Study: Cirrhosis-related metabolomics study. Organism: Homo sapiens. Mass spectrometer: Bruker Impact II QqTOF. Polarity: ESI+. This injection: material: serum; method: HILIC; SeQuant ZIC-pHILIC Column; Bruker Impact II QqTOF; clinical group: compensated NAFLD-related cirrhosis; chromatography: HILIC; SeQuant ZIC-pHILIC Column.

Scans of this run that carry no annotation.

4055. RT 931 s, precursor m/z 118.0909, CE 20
118.090 100

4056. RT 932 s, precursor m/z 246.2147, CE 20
246.212 100

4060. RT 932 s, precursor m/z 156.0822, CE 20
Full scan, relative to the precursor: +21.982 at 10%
83.064 25
98.979 29
110.075 100

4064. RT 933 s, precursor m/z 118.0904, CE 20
118.091 100

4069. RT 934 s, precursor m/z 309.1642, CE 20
84.083 100

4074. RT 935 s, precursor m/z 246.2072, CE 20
88.080 100

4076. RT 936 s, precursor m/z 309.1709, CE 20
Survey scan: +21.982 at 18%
84.084 97
273.149 62
309.171 100

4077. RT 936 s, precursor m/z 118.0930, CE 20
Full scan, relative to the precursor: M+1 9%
118.090 100

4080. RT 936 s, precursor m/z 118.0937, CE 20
118.090 100

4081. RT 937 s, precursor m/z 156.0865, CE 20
83.064 24
98.979 21
110.075 100

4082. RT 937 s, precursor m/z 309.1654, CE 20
84.084 100
128.075 71
273.152 52
291.162 60

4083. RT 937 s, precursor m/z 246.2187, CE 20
88.079 100

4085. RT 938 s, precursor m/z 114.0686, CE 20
70.068 100

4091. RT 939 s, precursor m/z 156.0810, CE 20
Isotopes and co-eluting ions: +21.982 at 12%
83.064 24
98.979 28
110.075 100

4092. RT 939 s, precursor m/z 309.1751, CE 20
84.084 97
128.075 65
130.090 48
225.128 40
273.149 72
309.171 100

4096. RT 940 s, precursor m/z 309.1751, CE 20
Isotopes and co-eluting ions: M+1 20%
84.084 97
128.075 39
225.132 43
273.153 50
291.162 46
309.173 100

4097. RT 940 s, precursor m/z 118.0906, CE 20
118.090 100

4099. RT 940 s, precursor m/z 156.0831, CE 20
83.063 22
98.979 26
110.076 100
156.081 14

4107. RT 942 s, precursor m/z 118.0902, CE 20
118.090 100

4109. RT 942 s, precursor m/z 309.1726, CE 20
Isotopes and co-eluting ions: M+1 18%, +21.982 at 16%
84.084 100
128.074 64
130.090 60
273.149 43
291.161 35
309.172 88

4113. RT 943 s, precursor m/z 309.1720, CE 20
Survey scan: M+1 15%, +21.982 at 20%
84.083 78
128.075 44
130.090 27
225.130 41
273.153 64
291.162 28
309.171 100

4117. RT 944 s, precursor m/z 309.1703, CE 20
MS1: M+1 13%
84.084 100
128.075 67
130.091 37
225.128 35
273.150 50
291.162 34
309.171 75

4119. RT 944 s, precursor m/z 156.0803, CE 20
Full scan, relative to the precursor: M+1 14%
98.978 33
110.075 100

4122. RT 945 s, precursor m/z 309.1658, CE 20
84.084 100
128.074 60
130.090 42
225.128 52
273.150 52
291.159 34

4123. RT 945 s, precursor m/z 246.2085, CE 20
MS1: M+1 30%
88.079 100

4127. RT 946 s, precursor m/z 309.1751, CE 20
84.085 66
128.075 50
130.091 24
225.131 31
273.150 38
291.161 25
309.171 100

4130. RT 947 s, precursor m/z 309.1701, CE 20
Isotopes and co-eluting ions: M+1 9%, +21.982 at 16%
84.084 80
128.075 54
130.090 42
225.128 40
273.150 41
291.161 36
309.172 100

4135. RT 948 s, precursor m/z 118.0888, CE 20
118.090 100

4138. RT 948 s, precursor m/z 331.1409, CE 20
331.154 100

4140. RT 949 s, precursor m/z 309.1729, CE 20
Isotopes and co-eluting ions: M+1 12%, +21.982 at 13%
84.084 100
128.075 60
130.090 40
225.128 51
273.151 61
291.160 32
309.172 95
